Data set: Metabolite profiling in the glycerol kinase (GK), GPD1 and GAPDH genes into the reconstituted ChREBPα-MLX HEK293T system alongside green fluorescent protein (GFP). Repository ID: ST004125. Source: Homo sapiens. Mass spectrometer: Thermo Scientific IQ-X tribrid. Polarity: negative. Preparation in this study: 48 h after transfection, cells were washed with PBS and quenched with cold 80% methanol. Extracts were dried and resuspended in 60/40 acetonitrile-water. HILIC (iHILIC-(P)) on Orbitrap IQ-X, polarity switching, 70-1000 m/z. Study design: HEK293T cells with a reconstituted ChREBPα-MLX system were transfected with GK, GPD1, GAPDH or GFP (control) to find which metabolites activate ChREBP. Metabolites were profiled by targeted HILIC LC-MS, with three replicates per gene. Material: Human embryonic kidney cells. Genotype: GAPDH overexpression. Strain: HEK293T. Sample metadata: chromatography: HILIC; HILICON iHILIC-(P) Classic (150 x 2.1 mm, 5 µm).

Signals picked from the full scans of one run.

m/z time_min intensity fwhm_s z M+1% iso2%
96.970 7.33 6.9e5 19 - - -
76.970 7.33 5.2e5 9 - - -
147.030 7.33 3.0e5 16 1 6 -
218.067 7.36 3.5e6 9 1 8 1
664.117 7.36 1.1e6 9 1 24 7
101.024 7.36 3.6e5 25 1 4 -
88.040 7.38 2.5e7 9 1 0 1
161.046 7.38 6.1e6 9 1 6 1
99.045 7.38 9.4e5 7 1 5 -
131.035 7.38 6.0e5 9 1 5 -
130.062 7.41 8.2e6 7 1 4 -
89.024 7.41 6.4e6 9 - - -
152.002 7.41 7.2e5 7 1 4 5
387.165 7.43 3.5e6 6 1 13 2
88.040 7.46 1.0e7 6 - - -
171.006 7.46 5.9e6 7 1 3 1
108.013 7.46 2.1e6 7 1 2 4
318.096 7.46 1.8e6 10 1 10 2
365.115 7.46 7.9e5 6 1 10 -
256.095 7.46 7.6e5 7 1 9 -
197.022 7.46 6.4e5 7 1 5 -
242.080 7.46 5.8e5 7 1 7 -
124.007 7.46 3.6e5 9 - - -
292.072 7.46 3.6e5 9 1 10 28
299.101 7.46 2.3e5 7 1 10 -
78.959 7.48 8.9e5 6 - - -
306.076 7.53 1.8e8 6 1 10 4
188.056 7.53 1.9e7 6 1 8 1
89.024 7.53 1.4e7 9 1 2 -
613.159 7.53 5.2e6 4 1 24 12
152.534 7.53 2.6e6 7 - - -
272.088 7.53 2.2e6 6 1 10 -
114.056 7.53 2.1e6 29 1 6 -
346.055 7.53 1.9e6 9 1 12 -
563.179 7.53 1.6e6 6 1 26 4
870.262 7.53 1.5e6 6 - - -
112.052 7.53 1.4e6 20 - - -
110.985 7.53 1.4e6 7 - - -
288.066 7.53 1.2e6 6 1 16 -
170.046 7.53 1.1e6 6 1 10 -
74.025 7.53 8.5e5 13 - - -
76.520 7.53 8.1e5 6 - - -
275.088 7.53 7.8e5 6 1 19 -
175.025 7.53 7.3e5 9 - - -
403.148 7.53 7.1e5 6 1 13 -
344.032 7.53 6.5e5 6 - - -
76.519 7.53 6.4e5 6 - - -
653.139 7.53 5.8e5 6 1 22 -
130.087 7.53 5.6e5 14 - - -
112.986 7.53 5.0e5 13 - - -
71.014 7.53 4.8e5 9 - - -
116.072 7.53 4.6e5 28 - - -
144.067 7.53 4.2e5 6 - - -
402.164 7.53 4.2e5 6 - - -
328.058 7.53 4.1e5 6 - - -
254.078 7.53 3.7e5 6 - - -
651.115 7.53 3.7e5 9 1 46 8
115.004 7.53 3.1e5 7 - - -
177.034 7.53 3.0e5 6 - - -
135.541 7.53 2.9e5 7 - - -
102.020 7.53 2.8e5 13 - - -
80.965 7.53 2.7e5 13 - - -
143.046 7.53 2.7e5 6 - - -
142.051 7.53 2.6e5 12 - - -
134.047 7.53 2.4e5 14 - - -
129.541 7.53 2.2e5 7 - - -
76.970 7.55 6.8e5 9 - - -
98.967 7.55 3.5e5 14 - - -
87.009 7.55 2.6e5 14 - - -
94.981 7.58 1.5e6 11 - - -
145.062 7.60 3.0e7 10 1 5 1
127.051 7.60 4.5e6 9 1 4 -
231.062 7.60 2.8e6 9 1 9 1
131.046 7.60 1.1e6 10 1 5 -
109.041 7.60 5.1e5 9 - - -
306.068 7.60 5.0e5 12 - - -
113.036 7.60 2.6e5 10 - - -
146.046 7.63 5.2e7 10 1 6 1
128.035 7.63 1.0e7 9 1 5 1
89.024 7.63 6.5e6 7 - - -
102.056 7.63 5.6e6 9 1 4 -
98.025 7.65 2.7e5 13 1 4 -
331.055 7.65 2.4e5 7 - - -
128.035 7.67 7.3e6 7 1 7 1
261.073 7.67 5.8e6 7 1 10 2
302.099 7.67 1.0e6 6 1 11 -
192.034 7.67 7.7e5 6 1 5 5
809.155 7.67 7.3e5 6 1 33 9
200.056 7.67 5.2e5 7 1 8 -
243.062 7.67 4.8e5 7 1 9 -
120.012 7.67 3.9e5 6 - - -
146.053 7.67 3.0e5 7 - - -
267.072 7.67 2.8e5 9 1 9 -
808.171 7.67 2.5e5 6 - - -
969.185 7.67 2.3e5 7 1 42 15
662.101 7.70 2.5e6 9 1 26 7
540.054 7.70 2.1e6 9 1 18 4
145.014 7.70 3.9e5 7 - - -
147.030 7.77 4.0e5 10 1 5 4
121.041 7.80 7.6e5 9 1 7 -
174.040 7.82 4.1e7 10 1 7 1
88.040 7.82 5.1e6 7 1 3 -
132.030 7.82 4.0e6 6 1 4 1
114.020 7.82 2.4e6 10 1 4 1
130.051 7.82 2.2e6 13 1 5 -
74.025 7.82 9.7e5 4 - - -
156.030 7.82 8.2e5 10 1 7 1
115.004 7.82 7.4e5 10 1 3 -
74.025 7.90 6.6e6 8 1 2 1
102.056 7.90 1.5e6 10 1 3 -
273.038 7.90 1.2e6 8 1 6 2
104.035 7.90 1.2e6 8 1 3 3
160.061 7.90 6.9e5 7 1 6 -
272.054 7.90 3.0e5 10 1 9 -
321.130 7.90 2.9e5 8 1 14 -
102.020 7.92 2.6e5 9 1 4 -
112.040 7.95 1.3e7 6 1 1 -
190.018 7.95 3.7e6 6 1 9 4
194.013 7.95 2.1e6 6 1 4 4
175.025 7.95 1.2e6 6 1 6 -
87.009 7.95 1.1e6 6 1 3 -
78.959 7.95 9.0e5 6 - - -
154.027 7.95 8.9e5 6 1 4 -
118.051 7.95 7.6e5 8 - - -
382.550 7.95 7.0e5 6 2 27 -
121.041 7.95 6.4e5 9 - - -
766.107 7.95 6.2e5 6 1 24 8
146.028 7.95 2.8e5 6 - - -
177.040 7.95 2.7e5 6 1 6 -
96.970 8.05 5.4e6 11 - - -
214.049 8.05 3.0e6 8 1 5 1
182.059 8.05 1.6e6 9 1 5 1
244.059 8.05 1.5e6 9 1 6 2
78.959 8.05 1.4e6 13 - - -
280.036 8.05 8.3e5 8 1 6 2
168.043 8.05 7.9e5 9 1 4 1
122.985 8.05 4.7e5 9 1 2 -
117.019 8.05 4.2e5 5 - - -
225.065 8.05 3.3e5 8 1 6 -
548.191 8.05 3.3e5 8 1 18 4
95.962 8.05 2.3e5 9 1 6 -
171.006 8.13 7.7e6 8 1 3 1
354.072 8.13 2.6e5 8 1 9 2
362.031 8.13 2.5e5 6 1 10 -
343.020 8.15 1.9e6 5 1 7 2
117.019 8.15 9.8e5 6 1 4 -
468.129 8.15 2.2e5 8 1 19 -
147.030 8.18 1.2e6 6 1 5 1
129.019 8.18 3.7e5 6 1 4 -
145.014 8.26 4.1e6 8 1 5 1
101.024 8.26 2.4e6 8 1 4 1
168.991 8.26 1.8e6 8 1 3 1
167.002 8.26 3.9e5 8 1 3 -
258.038 8.26 2.9e5 8 1 7 -
338.989 8.29 1.3e6 8 1 7 -
606.073 8.34 3.6e7 6 1 21 5
302.533 8.34 3.9e6 6 1 5 -
303.035 8.34 6.3e5 6 2 33 -
78.959 8.36 1.2e7 6 - - -
210.028 8.36 1.1e7 8 1 4 1
96.970 8.36 8.1e6 6 - - -
89.024 8.36 6.4e6 7 1 4 1
421.064 8.36 2.3e6 8 1 8 2
192.018 8.36 2.1e6 8 1 4 1
88.040 8.36 1.6e6 6 1 3 -
94.981 8.36 9.2e5 6 1 1 3
120.981 8.36 8.8e5 8 - - -
112.052 8.36 8.3e5 14 1 5 -
632.099 8.36 6.9e5 8 1 18 -
289.995 8.36 6.5e5 8 - - -
817.109 8.36 5.5e5 6 1 26 9
74.025 8.36 5.3e5 4 1 2 -
202.072 8.36 3.2e5 6 1 13 -
843.135 8.36 2.6e5 6 - - -
130.062 8.36 2.6e5 8 - - -
76.970 8.36 2.4e5 6 - - -
273.038 8.44 3.2e5 9 1 8 2
259.022 8.44 2.2e5 6 - - -
89.024 8.46 2.9e6 6 - - -
613.139 8.49 5.1e5 8 1 23 5
229.012 8.49 3.4e5 6 1 5 -
176.936 8.54 4.4e6 11 1 0 1
96.970 8.57 1.4e7 9 - - -
194.946 8.57 6.3e6 11 1 0 2
78.959 8.57 5.0e6 8 1 0 -
292.923 8.59 9.9e5 11 1 1 2
277.033 8.59 3.0e5 9 1 6 2
78.959 8.62 2.9e6 6 1 0 -
333.059 8.62 4.6e5 6 1 12 2
523.999 8.62 2.9e5 8 1 11 5
133.014 8.65 1.5e7 6 1 4 1
96.970 8.65 1.3e7 6 1 0 -
426.022 8.65 4.5e6 8 1 11 3
78.959 8.65 4.1e6 8 - - -
179.056 8.65 3.9e6 11 1 6 1
115.004 8.65 3.1e6 6 1 4 1
275.021 8.65 2.9e6 6 1 8 -
274.025 8.65 7.2e5 6 - - -
96.970 8.78 3.5e6 6 - - -
89.024 8.78 3.0e6 6 - - -
78.959 8.78 1.2e6 6 - - -
112.052 8.80 6.4e5 8 - - -
89.024 8.83 3.2e6 8 - - -
259.022 8.83 9.2e5 8 1 6 2
246.062 8.83 5.0e5 13 1 10 1
94.981 8.86 4.5e5 8 - - -
189.052 8.91 7.8e5 6 1 7 1
78.959 8.91 5.9e5 6 - - -
221.060 8.93 5.9e6 9 1 7 4
134.028 8.93 3.1e5 9 1 4 3
319.037 8.93 2.3e5 9 1 9 5
89.024 9.01 3.0e6 9 1 0 -
168.991 9.04 2.7e6 9 1 3 1
338.989 9.04 1.1e6 6 1 7 3
565.047 9.06 3.6e6 8 1 17 5
175.036 9.12 7.5e5 9 1 5 2
132.030 9.12 7.1e5 9 1 4 -
480.981 9.12 2.4e5 8 1 11 3
168.981 9.14 1.2e6 9 1 3 4
149.009 9.17 2.6e5 8 1 3 -
112.052 9.19 8.4e5 68 1 4 1
89.024 9.22 3.8e6 6 1 4 1
118.051 9.22 3.2e5 62 1 4 -
96.970 9.25 1.4e6 26 - - -
112.052 9.25 8.4e5 9 1 4 1
114.056 9.25 5.1e5 203 - - -
74.025 9.25 2.3e5 58 1 3 -
89.024 9.27 3.7e6 19 1 4 1
94.981 9.27 7.8e5 27 - - -
272.000 9.33 1.1e6 8 1 6 4
94.981 9.33 7.3e5 11 - - -
402.994 9.35 1.4e6 8 1 10 3
88.040 9.35 3.6e5 59 1 3 -
259.022 9.38 1.1e6 8 1 6 2
195.008 9.38 9.9e5 6 1 3 4
241.059 9.40 2.3e5 11 1 6 -
89.024 9.45 4.1e6 12 - - -
78.959 9.45 1.2e6 8 - - -
505.988 9.48 8.9e6 9 1 12 3
263.475 9.48 4.9e6 8 2 25 -
527.957 9.48 3.8e6 9 1 27 14
516.973 9.48 1.7e6 8 2 41 -
426.022 9.48 1.2e6 9 1 11 3
134.047 9.48 8.6e5 9 1 5 -
284.978 9.48 7.5e5 8 2 25 -
264.474 9.48 7.1e5 8 1 3 -
528.458 9.48 3.6e5 8 1 28 -
570.963 9.48 3.3e5 9 1 27 17
781.455 9.48 2.3e5 6 2 76 -
78.959 9.50 1.5e6 6 - - -
128.035 9.50 7.7e5 56 1 6 11
89.024 9.53 4.1e6 14 - - -
303.083 9.53 3.6e6 9 1 11 2
285.073 9.55 1.6e6 8 1 12 2
184.986 9.58 2.0e6 8 1 3 1
489.076 9.58 1.1e6 6 1 17 -
96.969 9.58 9.2e5 12 - - -
78.959 9.58 5.6e5 8 - - -
205.035 9.58 4.2e5 6 1 8 -
96.960 9.58 3.4e5 5 - - -
370.978 9.58 2.3e5 6 - - -
401.050 9.61 1.4e6 6 1 12 3
282.953 9.63 8.5e5 6 1 3 4
154.966 9.63 2.2e5 8 - - -
96.960 9.66 8.8e6 9 1 0 5
194.927 9.68 5.0e6 9 1 0 9
588.074 9.74 2.6e5 9 1 19 5
129.019 9.84 3.3e6 11 1 5 1
85.029 9.84 9.8e5 11 1 4 -
261.073 9.84 8.0e5 8 1 9 1
173.009 9.87 5.0e6 9 1 7 1
247.057 9.87 2.8e5 6 1 9 -
229.046 9.87 2.3e5 8 1 8 -
611.144 9.89 2.1e6 9 1 25 11
305.069 9.89 8.7e5 9 2 23 -
89.024 9.97 2.1e6 6 1 0 -
191.019 10.00 2.0e7 11 1 7 1
111.009 10.00 6.0e6 8 1 5 -
87.009 10.00 6.2e5 8 1 3 1
212.989 10.00 3.1e5 8 1 10 12
294.993 10.00 2.2e5 16 1 9 3
482.961 10.18 2.3e6 9 1 11 4
504.930 10.18 6.7e5 9 1 23 15
251.962 10.18 6.6e5 8 2 20 -
604.069 10.18 3.7e5 9 1 19 6
442.017 10.18 2.7e5 9 1 10 3
96.970 10.31 5.6e5 6 1 0 -
89.024 10.33 3.3e6 11 - - -
128.035 10.33 5.2e5 9 - - -
89.024 10.39 3.1e6 8 - - -
117.019 10.39 5.4e5 8 1 5 -
96.970 10.44 6.2e5 14 - - -
338.988 10.47 3.4e6 11 1 7 2
173.009 10.47 8.6e5 10 1 6 1
168.991 10.47 5.2e5 8 1 2 -
481.977 10.49 7.5e5 8 1 11 3
251.470 10.49 2.6e5 8 2 20 -
96.970 10.55 6.0e5 11 - - -
204.033 10.57 7.2e5 11 1 7 4
248.023 10.57 6.4e5 11 1 9 4
89.024 10.73 3.5e6 19 - - -
579.026 10.76 7.7e5 8 1 19 5
94.981 10.94 7.9e5 10 - - -
96.970 10.94 5.1e5 10 - - -
521.983 10.97 1.2e6 10 1 12 3
543.952 10.97 4.5e5 10 1 25 16
271.473 10.97 2.4e5 8 2 23 -
78.959 10.97 2.4e5 62 - - -
89.024 11.08 3.6e6 17 - - -
94.980 11.10 9.9e5 18 - - -
194.906 11.10 2.8e5 32 - - -
112.052 11.15 7.1e5 10 - - -
89.024 11.18 3.7e6 32 - - -
96.970 11.26 5.2e5 6 - - -
128.035 11.31 5.6e5 6 - - -
96.970 11.45 5.0e5 24 1 1 -
112.052 11.50 7.1e5 16 - - -
191.020 11.58 5.7e5 14 - - -
320.062 11.63 6.6e6 9 1 12 2
302.051 11.63 6.1e6 9 1 12 2
89.024 11.63 3.3e6 6 - - -
240.051 11.63 1.0e6 9 1 10 1
159.527 11.63 6.4e5 9 2 12 -
128.035 11.63 6.1e5 21 - - -
111.009 11.63 2.4e5 11 1 5 -
112.052 11.66 6.6e5 6 - - -
96.970 11.74 4.3e5 6 - - -
94.980 11.79 1.1e6 71 - - -
128.035 11.84 5.4e5 6 - - -
89.024 11.90 3.5e6 6 1 4 -
112.052 11.95 7.1e5 21 - - -
96.970 12.03 4.5e5 11 - - -
114.056 12.06 4.2e5 6 - - -
112.052 12.09 6.6e5 6 - - -
96.970 12.14 4.3e5 8 - - -
128.035 12.22 5.3e5 7 - - -
89.024 12.38 3.4e6 6 - - -
94.981 12.38 9.7e5 6 - - -
191.020 12.38 8.6e5 6 1 6 -
238.891 12.38 6.8e5 10 - - -
194.906 12.38 3.3e5 10 - - -
118.942 12.38 2.3e5 10 - - -
128.035 12.46 5.3e5 37 - - -
145.098 12.62 3.8e6 13 1 6 -
112.052 12.67 6.1e5 6 - - -
112.052 12.78 6.5e5 14 - - -
114.056 12.86 4.0e5 6 - - -
128.035 12.91 4.9e5 6 - - -
173.104 12.97 8.7e5 14 1 6 -
112.052 13.05 6.2e5 6 - - -
89.024 13.10 3.4e6 53 - - -
112.052 13.13 6.3e5 10 - - -
128.035 13.13 4.9e5 34 - - -
96.970 13.13 3.8e5 83 - - -
88.040 13.13 2.3e5 8 - - -
112.052 13.29 6.4e5 16 - - -
128.035 13.56 4.6e5 7 - - -
112.052 13.59 6.2e5 26 - - -
114.056 13.64 4.0e5 7 - - -
94.980 13.75 1.0e6 90 - - -
89.024 13.83 3.2e6 7 - - -
114.056 13.86 3.7e5 7 - - -
112.052 14.32 5.7e5 15 - - -
96.970 14.46 3.1e5 7 - - -
89.024 14.62 3.0e6 7 - - -
116.959 14.62 3.0e5 183 - - -
112.052 14.65 5.4e5 18 - - -
100.986 14.76 2.8e6 16 - - -
89.024 14.76 2.6e6 6 - - -
228.932 14.89 4.0e6 22 1 2 1
162.960 14.89 3.7e6 12 1 1 1
122.968 14.89 3.2e6 25 1 1 1
188.939 14.89 2.8e6 23 1 2 1
334.896 14.89 2.3e6 17 1 3 2
294.904 14.89 1.7e6 18 1 3 2
166.957 14.89 1.5e6 25 1 2 1
268.924 14.89 1.5e6 18 1 2 2
204.970 14.89 4.6e5 22 1 3 -
187.955 14.89 3.3e5 23 1 4 -
270.942 14.89 3.0e5 20 1 5 -
140.978 14.89 2.8e5 21 - - -
184.968 14.89 2.5e5 21 1 3 2
612.796 14.91 6.3e5 14 1 8 3
546.824 14.91 3.9e5 15 1 7 3
824.724 14.91 3.4e5 12 1 11 6
718.760 14.91 3.0e5 12 1 9 2
293.919 14.91 2.4e5 20 - - -
347.886 14.94 1.0e6 14 1 5 2
506.832 14.94 5.2e5 17 1 6 3
400.868 14.97 2.0e6 17 1 5 2
367.882 14.97 8.9e5 14 1 5 -
440.860 14.97 7.6e5 17 - - -
310.935 14.97 2.3e5 18 1 4 -
162.960 14.99 2.8e6 11 - - -
100.986 14.99 1.8e6 8 - - -
408.855 15.02 3.6e5 11 1 11 -
355.873 15.04 3.7e5 11 1 11 -
375.868 15.04 3.1e5 11 1 12 -
522.806 15.04 2.7e5 11 1 6 8
628.770 15.04 2.6e5 9 1 11 7
